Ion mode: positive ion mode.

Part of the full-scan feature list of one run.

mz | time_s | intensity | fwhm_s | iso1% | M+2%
744.082 | 682 | 3.0e5 | 12 | 27 | -
766.852 | 682 | 1.7e5 | 33 | - | -
157.061 | 682 | 1.7e5 | 16 | - | -
619.947 | 682 | 1.5e5 | 18 | - | -
882.058 | 682 | 1.4e5 | 9 | 24 | -
803.991 | 682 | 1.1e5 | 13 | - | -
768.083 | 682 | 5.7e4 | 34 | - | -
381.082 | 682 | 5.5e4 | 18 | - | -
708.080 | 682 | 5.5e4 | 30 | - | -
431.102 | 684 | 3.9e5 | 13 | 13 | -
134.049 | 684 | 1.5e5 | 12 | - | -
134.085 | 684 | 9.8e4 | 15 | - | -
343.040 | 684 | 9.5e4 | 15 | - | -
551.106 | 684 | 9.1e4 | 10 | - | -
134.052 | 684 | 7.9e4 | 15 | - | -
727.997 | 684 | 7.3e4 | 13 | - | -
335.057 | 684 | 7.2e4 | 25 | - | -
87.055 | 684 | 6.4e4 | 18 | - | -
462.978 | 684 | 6.0e4 | 28 | - | -
261.037 | 684 | 4.8e4 | 30 | - | -
415.182 | 684 | 4.5e4 | 9 | - | -
178.048 | 685 | 3.0e5 | 16 | - | -
434.106 | 685 | 2.2e5 | 15 | - | -
831.924 | 685 | 1.5e5 | 31 | - | -
70.029 | 685 | 1.0e5 | 10 | - | -
176.990 | 685 | 9.9e4 | 9 | - | -
177.115 | 685 | 9.7e4 | 13 | - | -
832.091 | 685 | 9.0e4 | 31 | - | -
620.197 | 685 | 8.4e4 | 27 | - | -
134.087 | 685 | 7.5e4 | 16 | - | -
134.005 | 685 | 7.0e4 | 9 | - | -
393.290 | 685 | 6.5e4 | 498 | - | -
215.006 | 687 | 4.7e5 | 22 | - | -
362.119 | 687 | 3.2e5 | 15 | - | -
177.059 | 687 | 2.9e5 | 18 | - | -
134.050 | 687 | 2.0e5 | 18 | - | -
484.276 | 687 | 1.5e5 | 16 | - | -
177.112 | 687 | 1.3e5 | 19 | - | -
831.675 | 687 | 9.6e4 | 13 | - | -
473.040 | 687 | 6.1e4 | 10 | - | -
712.152 | 687 | 6.0e4 | 10 | - | -
78.881 | 687 | 5.3e4 | 10 | - | -
177.066 | 687 | 4.5e4 | 10 | - | -
825.585 | 687 | 4.3e4 | 18 | - | -
993.506 | 688 | 3.5e5 | 13 | - | -
621.192 | 688 | 3.4e5 | 22 | 64 | -
828.590 | 688 | 3.1e5 | 25 | - | -
993.306 | 688 | 2.3e5 | 28 | - | -
156.027 | 688 | 2.3e5 | 22 | - | -
827.755 | 688 | 1.9e5 | 23 | - | -
375.063 | 688 | 1.5e5 | 12 | - | -
429.036 | 688 | 1.4e5 | 21 | - | -
240.059 | 688 | 1.4e5 | 16 | - | -
994.108 | 688 | 1.3e5 | 22 | - | -
621.944 | 688 | 8.5e4 | 21 | - | -
221.014 | 688 | 7.7e4 | 16 | - | -
710.935 | 688 | 6.9e4 | 13 | - | -
397.057 | 688 | 6.9e4 | 10 | - | -
708.653 | 688 | 6.7e4 | 27 | - | -
200.030 | 688 | 5.9e4 | 19 | - | -
397.045 | 688 | 5.4e4 | 10 | - | -
78.896 | 688 | 4.9e4 | 7 | - | -
207.124 | 688 | 4.6e4 | 51 | - | -
827.921 | 690 | 4.8e5 | 28 | 19 | -
375.114 | 690 | 2.0e5 | 15 | - | -
710.793 | 690 | 9.6e4 | 13 | - | -
618.448 | 690 | 7.1e4 | 13 | - | -
262.139 | 690 | 4.8e4 | 10 | - | -
996.609 | 690 | 4.7e4 | 7 | - | -
126.055 | 690 | 4.7e4 | 65 | - | -
711.933 | 691 | 1.2e5 | 26 | - | -
203.150 | 691 | 1.2e5 | 18 | - | -
290.146 | 691 | 8.6e4 | 16 | - | -
360.113 | 691 | 7.3e4 | 15 | - | -
721.505 | 691 | 5.3e4 | 23 | - | -
710.506 | 693 | 3.7e5 | 27 | - | -
993.706 | 693 | 2.3e5 | 28 | - | -
470.080 | 693 | 1.7e5 | 16 | - | -
363.151 | 693 | 1.6e5 | 13 | - | -
828.757 | 693 | 1.6e5 | 28 | - | -
996.508 | 693 | 1.0e5 | 9 | - | -
184.108 | 693 | 1.0e5 | 92 | - | -
365.069 | 693 | 9.8e4 | 15 | - | -
287.087 | 693 | 8.8e4 | 13 | - | -
994.308 | 693 | 7.4e4 | 27 | - | -
256.263 | 693 | 5.6e4 | 66 | - | -
392.969 | 693 | 4.7e4 | 24 | - | -
709.647 | 694 | 4.4e5 | 27 | 41 | -
828.423 | 694 | 4.2e5 | 27 | - | -
343.053 | 694 | 2.2e5 | 13 | - | -
404.025 | 694 | 1.7e5 | 16 | - | -
993.907 | 694 | 1.5e5 | 38 | - | -
84.044 | 694 | 1.4e5 | 19 | - | -
224.128 | 694 | 1.0e5 | 523 | - | -
631.170 | 694 | 7.8e4 | 10 | - | -
78.881 | 694 | 5.3e4 | 15 | - | -
78.896 | 694 | 4.7e4 | 6 | - | -
181.090 | 694 | 4.6e4 | 42 | - | -
621.318 | 696 | 4.0e5 | 24 | - | -
621.443 | 696 | 3.9e5 | 25 | - | -
350.155 | 696 | 1.8e5 | 13 | - | -
622.069 | 696 | 6.7e4 | 11 | - | -
158.045 | 696 | 4.6e4 | 18 | - | -
78.865 | 696 | 4.3e4 | 22 | - | -
831.423 | 697 | 4.3e4 | 9 | - | -
621.819 | 699 | 1.2e5 | 22 | - | -
623.567 | 699 | 8.5e4 | 15 | - | -
241.067 | 699 | 5.3e4 | 24 | - | -
225.072 | 699 | 5.3e4 | 21 | - | -
447.019 | 700 | 3.5e5 | 37 | - | -
621.568 | 700 | 3.4e5 | 24 | - | -
712.218 | 700 | 2.2e5 | 35 | - | -
712.648 | 700 | 1.4e5 | 15 | - | -
830.923 | 700 | 1.3e5 | 36 | - | -
367.093 | 700 | 9.7e4 | 24 | - | -
623.317 | 700 | 9.2e4 | 20 | - | -
446.022 | 700 | 9.2e4 | 39 | - | -
461.358 | 700 | 5.1e4 | 25 | - | -
190.035 | 700 | 4.8e4 | 24 | - | -
712.505 | 702 | 2.0e5 | 21 | - | -
330.029 | 702 | 1.2e5 | 24 | - | -
394.091 | 702 | 1.1e5 | 20 | - | -
623.192 | 702 | 5.9e4 | 23 | 58 | -
410.073 | 702 | 4.7e4 | 24 | - | -
831.840 | 702 | 4.6e4 | 18 | - | -
336.077 | 702 | 4.2e4 | 20 | - | -
712.075 | 703 | 2.5e5 | 24 | - | -
712.362 | 703 | 2.1e5 | 30 | - | -
462.993 | 703 | 1.4e5 | 18 | 18 | -
623.442 | 703 | 7.5e4 | 17 | - | -
469.001 | 703 | 6.9e4 | 31 | - | -
291.082 | 703 | 5.1e4 | 14 | - | -
208.045 | 703 | 4.2e4 | 23 | - | -
338.072 | 705 | 1.9e5 | 17 | 16 | -
355.027 | 705 | 7.0e4 | 21 | - | -
196.982 | 705 | 6.3e4 | 24 | - | -
179.049 | 705 | 6.2e4 | 36 | - | -
313.064 | 705 | 5.3e4 | 12 | - | -
448.022 | 705 | 4.8e4 | 36 | - | -
388.087 | 705 | 4.6e4 | 20 | - | -
290.098 | 706 | 4.3e5 | 15 | 10 | -
246.985 | 706 | 4.1e5 | 18 | 8 | 9
181.009 | 706 | 4.0e5 | 23 | - | -
249.072 | 706 | 9.2e4 | 21 | - | -
351.066 | 706 | 8.1e4 | 9 | - | -
712.791 | 706 | 7.5e4 | 32 | - | -
295.051 | 706 | 7.0e4 | 21 | - | -
831.256 | 706 | 5.3e4 | 35 | - | -
308.109 | 706 | 5.3e4 | 21 | - | -
308.107 | 706 | 4.6e4 | 21 | - | -
230.027 | 706 | 4.4e4 | 17 | - | -
164.060 | 706 | 4.3e4 | 17 | - | -
252.993 | 708 | 3.7e5 | 24 | 6 | -
482.997 | 708 | 1.2e5 | 20 | - | -
343.084 | 708 | 1.1e5 | 14 | - | -
311.112 | 708 | 1.1e5 | 15 | - | -
408.006 | 708 | 5.1e4 | 21 | - | -
334.985 | 708 | 4.9e4 | 21 | - | -
234.077 | 709 | 1.7e5 | 38 | - | -
362.062 | 709 | 1.4e5 | 12 | - | -
268.967 | 709 | 6.8e4 | 24 | - | -
906.192 | 709 | 4.4e4 | 9 | - | -
997.106 | 709 | 4.2e4 | 26 | - | -
215.066 | 709 | 4.2e4 | 21 | - | -
238.038 | 712 | 1.7e5 | 12 | - | -
172.024 | 712 | 8.7e4 | 14 | - | -
344.108 | 712 | 6.8e4 | 17 | - | -
638.144 | 715 | 5.4e4 | 14 | - | -
641.149 | 719 | 2.4e5 | 14 | 17 | -
657.124 | 719 | 1.5e5 | 15 | 22 | -
996.705 | 719 | 8.6e4 | 9 | - | -
231.043 | 719 | 8.2e4 | 15 | - | -
175.181 | 719 | 7.6e4 | 60 | - | -
284.099 | 719 | 5.7e4 | 86 | - | -
129.139 | 719 | 5.3e4 | 20 | - | -
157.170 | 719 | 5.2e4 | 148 | - | -
70.570 | 719 | 4.5e4 | 11 | - | -
188.176 | 720 | 4.4e5 | 80 | 9 | -
262.050 | 720 | 3.1e5 | 26 | - | -
146.165 | 720 | 2.6e5 | 20 | - | -
669.079 | 720 | 2.4e5 | 18 | 26 | 46
307.083 | 720 | 1.5e5 | 9 | 25 | -
164.103 | 720 | 1.5e5 | 28 | - | -
590.089 | 720 | 1.4e5 | 15 | 22 | -
618.164 | 720 | 1.1e5 | 14 | - | -
651.114 | 720 | 9.6e4 | 14 | 33 | -
675.086 | 720 | 5.5e4 | 17 | - | -
613.107 | 720 | 5.5e4 | 15 | - | -
298.187 | 720 | 5.2e4 | 15 | - | -
324.085 | 720 | 4.8e4 | 15 | - | -
484.116 | 720 | 4.8e4 | 12 | - | -
248.076 | 722 | 2.0e5 | 14 | - | -
454.097 | 722 | 1.2e5 | 14 | - | -
236.052 | 722 | 8.7e4 | 14 | - | -
278.087 | 722 | 7.1e4 | 15 | - | -
259.092 | 722 | 5.2e4 | 17 | - | -
270.058 | 722 | 5.1e4 | 14 | - | -
195.025 | 723 | 1.4e5 | 14 | - | -
117.114 | 725 | 5.6e4 | 12 | - | -
263.087 | 726 | 3.4e5 | 15 | 11 | -
247.056 | 726 | 5.2e4 | 17 | - | -
249.072 | 728 | 2.1e5 | 14 | - | -
245.077 | 728 | 1.3e5 | 15 | - | -
428.084 | 728 | 7.5e4 | 20 | - | -
380.075 | 728 | 7.3e4 | 14 | - | -
711.125 | 729 | 4.3e4 | 22 | - | -
463.113 | 729 | 4.2e4 | 28 | - | -
528.942 | 731 | 7.7e4 | 25 | - | -
569.954 | 731 | 6.5e4 | 20 | - | -
323.058 | 732 | 1.2e5 | 12 | - | -
201.040 | 732 | 1.0e5 | 17 | - | -
564.998 | 732 | 7.0e4 | 15 | - | -
194.016 | 732 | 5.8e4 | 12 | - | -
152.057 | 732 | 4.9e4 | 37 | - | -
604.922 | 732 | 4.3e4 | 22 | - | -
547.973 | 734 | 4.9e5 | 20 | 29 | 16
506.945 | 734 | 3.4e5 | 20 | 26 | 19
506.959 | 734 | 2.5e5 | 20 | - | -
523.972 | 734 | 2.1e5 | 20 | 19 | 15
363.051 | 734 | 1.3e5 | 15 | - | -
466.014 | 734 | 8.2e4 | 22 | - | -
338.064 | 734 | 7.8e4 | 12 | - | -
97.029 | 734 | 4.3e4 | 19 | - | -
364.098 | 735 | 4.4e5 | 14 | 13 | -
142.939 | 735 | 6.8e4 | 15 | - | -
215.081 | 735 | 6.5e4 | 11 | - | -
365.083 | 735 | 5.5e4 | 12 | - | -
189.160 | 737 | 1.4e5 | 22 | - | -
176.140 | 737 | 6.7e4 | 57 | - | -
528.926 | 737 | 5.7e4 | 22 | - | -
384.077 | 740 | 1.5e5 | 17 | - | -
310.008 | 740 | 1.1e5 | 15 | - | -
292.982 | 740 | 5.7e4 | 15 | - | -
307.077 | 740 | 4.9e4 | 15 | - | -
314.964 | 740 | 4.3e4 | 15 | - | -
389.032 | 742 | 9.8e4 | 15 | - | -
341.003 | 745 | 7.4e4 | 22 | - | -
322.992 | 745 | 5.5e4 | 25 | - | -
330.073 | 746 | 6.5e4 | 69 | - | -
384.967 | 746 | 5.2e4 | 17 | - | -
297.056 | 746 | 4.7e4 | 19 | - | -
505.960 | 749 | 2.4e5 | 20 | - | -
606.085 | 749 | 1.7e5 | 15 | 21 | -
546.988 | 749 | 1.2e5 | 20 | 21 | -
628.066 | 749 | 5.2e4 | 12 | - | -
369.249 | 751 | 1.5e5 | 23 | - | -
115.087 | 751 | 7.2e4 | 22 | - | -
505.975 | 751 | 6.9e4 | 19 | - | -
527.941 | 751 | 6.4e4 | 19 | - | -
116.071 | 752 | 2.9e5 | 20 | - | -
100.112 | 752 | 7.5e4 | 320 | - | -
356.075 | 752 | 6.3e4 | 14 | - | -
522.988 | 752 | 5.2e4 | 15 | - | -
830.507 | 752 | 4.4e4 | 31 | - | -
112.051 | 754 | 4.5e4 | 40 | - | -
188.055 | 756 | 1.9e5 | 26 | - | -
88.038 | 756 | 5.9e4 | 11 | - | -
384.053 | 757 | 6.8e4 | 32 | - | -
362.071 | 757 | 5.9e4 | 25 | - | -
88.039 | 759 | 1.2e5 | 12 | - | -
438.183 | 759 | 1.1e5 | 14 | - | -
789.076 | 759 | 5.5e4 | 12 | - | -
811.048 | 759 | 4.4e4 | 15 | - | -
245.077 | 760 | 8.3e4 | 12 | - | -
476.199 | 760 | 7.7e4 | 15 | - | -
598.075 | 760 | 7.6e4 | 14 | - | -
306.111 | 760 | 7.1e4 | 12 | - | -
185.056 | 760 | 4.5e4 | 15 | - | -
425.151 | 760 | 4.2e4 | 14 | - | -
350.057 | 762 | 2.5e5 | 19 | 12 | -
288.082 | 762 | 2.5e5 | 14 | 10 | -
159.040 | 762 | 2.0e5 | 14 | - | -
289.066 | 762 | 1.8e5 | 12 | 12 | -
70.350 | 762 | 1.6e5 | 12 | - | -
539.164 | 762 | 1.4e5 | 15 | 21 | -
649.134 | 762 | 1.3e5 | 12 | 25 | -
409.156 | 762 | 8.7e4 | 15 | - | -
136.039 | 762 | 5.3e4 | 14 | - | -
372.038 | 762 | 5.3e4 | 20 | - | -
131.045 | 762 | 4.7e4 | 14 | - | -
70.349 | 762 | 4.6e4 | 12 | - | -
351.151 | 763 | 2.3e5 | 14 | - | -
364.146 | 763 | 1.9e5 | 12 | - | -
655.145 | 763 | 8.4e4 | 12 | 25 | -
255.097 | 763 | 7.3e4 | 54 | - | -
270.072 | 763 | 4.6e4 | 14 | - | -
366.031 | 763 | 4.3e4 | 17 | - | -
193.144 | 763 | 4.2e4 | 407 | - | -
292.988 | 765 | 1.1e5 | 22 | - | -
369.089 | 765 | 8.6e4 | 19 | - | -
392.082 | 765 | 6.8e4 | 20 | - | -
175.090 | 765 | 4.3e4 | 145 | - | -
199.143 | 768 | 6.6e4 | 22 | - | -
144.102 | 769 | 2.7e5 | 20 | 8 | -
424.102 | 769 | 1.9e5 | 14 | 17 | -
84.044 | 769 | 5.8e4 | 33 | - | -
340.063 | 774 | 7.1e4 | 19 | - | -
328.058 | 777 | 1.6e5 | 14 | 11 | -
129.139 | 777 | 1.0e5 | 25 | - | -
203.007 | 777 | 4.4e4 | 39 | - | -
330.073 | 779 | 8.1e4 | 78 | - | -
142.948 | 780 | 6.9e4 | 293 | - | -
309.079 | 787 | 1.3e5 | 23 | - | -
643.944 | 788 | 5.1e4 | 20 | - | -
988.941 | 790 | 5.6e4 | 11 | - | -
567.965 | 790 | 4.2e4 | 17 | - | -
988.587 | 791 | 8.4e4 | 17 | - | -
586.994 | 793 | 3.7e5 | 23 | 23 | 14
545.968 | 793 | 2.9e5 | 23 | 28 | -
545.983 | 793 | 1.5e5 | 20 | - | -
562.994 | 793 | 1.3e5 | 25 | - | -
567.948 | 793 | 1.1e5 | 25 | - | -
467.108 | 793 | 7.9e4 | 14 | - | -
988.410 | 793 | 6.4e4 | 14 | - | -
563.977 | 794 | 1.1e5 | 25 | 28 | -
988.765 | 794 | 6.8e4 | 33 | - | -
988.470 | 794 | 6.7e4 | 17 | - | -
598.068 | 794 | 6.5e4 | 16 | - | -
152.057 | 796 | 1.3e5 | 51 | - | -
585.960 | 796 | 6.8e4 | 25 | - | -
405.009 | 796 | 4.4e4 | 16 | - | -
139.018 | 797 | 8.8e4 | 310 | - | -
988.529 | 799 | 8.9e4 | 11 | - | -
177.087 | 799 | 8.3e4 | 31 | - | -
988.823 | 801 | 5.9e4 | 33 | - | -
100.087 | 808 | 7.5e4 | 118 | - | -
988.706 | 808 | 6.8e4 | 34 | - | -
988.647 | 811 | 8.2e4 | 17 | - | -
129.102 | 813 | 8.4e4 | 23 | - | -
366.215 | 813 | 5.9e4 | 19 | - | -
246.181 | 814 | 3.9e5 | 19 | 12 | -
714.892 | 814 | 1.9e5 | 29 | - | -
714.392 | 814 | 7.5e4 | 17 | - | -
136.100 | 816 | 1.0e5 | 17 | - | -
137.117 | 816 | 9.5e4 | 19 | - | -
952.520 | 816 | 5.9e4 | 17 | - | -
191.077 | 816 | 4.9e4 | 20 | - | -
136.062 | 818 | 4.4e5 | 121 | - | -
154.124 | 818 | 2.4e5 | 20 | - | -
779.335 | 818 | 1.1e5 | 40 | - | -
857.268 | 818 | 1.1e5 | 32 | - | -
177.109 | 818 | 9.0e4 | 20 | - | -
90.095 | 818 | 8.6e4 | 22 | - | -
154.130 | 818 | 6.8e4 | 19 | - | -
714.809 | 819 | 2.4e5 | 34 | - | -
714.558 | 819 | 2.1e5 | 29 | - | -
199.091 | 819 | 1.5e5 | 20 | - | -
131.090 | 819 | 5.6e4 | 20 | - | -
84.081 | 819 | 4.7e4 | 26 | - | -
259.149 | 819 | 4.3e4 | 20 | - | -
779.426 | 821 | 1.9e5 | 42 | - | -
779.609 | 821 | 1.8e5 | 42 | - | -
779.518 | 821 | 1.5e5 | 43 | - | -
857.168 | 821 | 6.2e4 | 19 | 107 | -
952.410 | 821 | 4.3e4 | 26 | - | -
988.882 | 822 | 4.5e4 | 39 | - | -
952.632 | 824 | 5.3e4 | 23 | - | -
714.642 | 825 | 2.6e5 | 29 | - | -
779.791 | 825 | 1.5e5 | 23 | - | -
714.976 | 825 | 1.3e5 | 12 | - | -
234.982 | 827 | 9.3e4 | 17 | - | -
952.744 | 827 | 4.4e4 | 17 | - | -
779.700 | 828 | 1.6e5 | 33 | - | -
857.469 | 828 | 1.0e5 | 29 | - | -
715.060 | 828 | 7.3e4 | 29 | - | -
779.974 | 828 | 5.9e4 | 22 | - | -
101.071 | 830 | 2.7e5 | 82 | - | -
714.725 | 830 | 2.2e5 | 36 | - | -
779.882 | 830 | 1.0e5 | 39 | - | -
857.568 | 830 | 7.6e4 | 20 | - | -
857.769 | 830 | 4.9e4 | 40 | - | -
857.869 | 830 | 4.2e4 | 17 | - | -
779.244 | 833 | 6.2e4 | 42 | - | -
70.065 | 835 | 1.2e5 | 8 | - | -
360.032 | 835 | 9.8e4 | 11 | 18 | -
385.072 | 835 | 4.4e4 | 17 | - | -
366.040 | 836 | 1.9e5 | 17 | 15 | -
304.066 | 836 | 1.4e5 | 15 | - | -
388.022 | 836 | 7.2e4 | 14 | - | -
665.128 | 836 | 4.3e4 | 8 | - | -
857.369 | 838 | 9.7e4 | 29 | - | -
780.064 | 838 | 4.2e4 | 36 | - | -
185.118 | 839 | 1.0e5 | 9 | 21 | -
347.072 | 839 | 6.1e4 | 17 | - | -
175.111 | 841 | 2.9e5 | 12 | - | -
714.474 | 841 | 1.3e5 | 11 | - | -
175.182 | 841 | 7.2e4 | 11 | - | -
175.104 | 841 | 4.6e4 | 29 | - | -
175.108 | 842 | 1.1e5 | 21 | - | -
130.098 | 844 | 2.4e5 | 26 | - | -
421.335 | 844 | 5.1e4 | 8 | - | -
74.023 | 844 | 4.5e4 | 21 | - | -
158.093 | 845 | 3.8e5 | 26 | 8 | -
175.127 | 845 | 3.0e5 | 29 | - | -
175.125 | 845 | 2.2e5 | 29 | - | -
70.065 | 845 | 2.2e5 | 23 | - | -
175.057 | 845 | 1.4e5 | 20 | - | -
167.104 | 845 | 1.3e5 | 26 | - | -
116.071 | 845 | 1.0e5 | 32 | - | -
157.109 | 845 | 6.4e4 | 21 | - | -
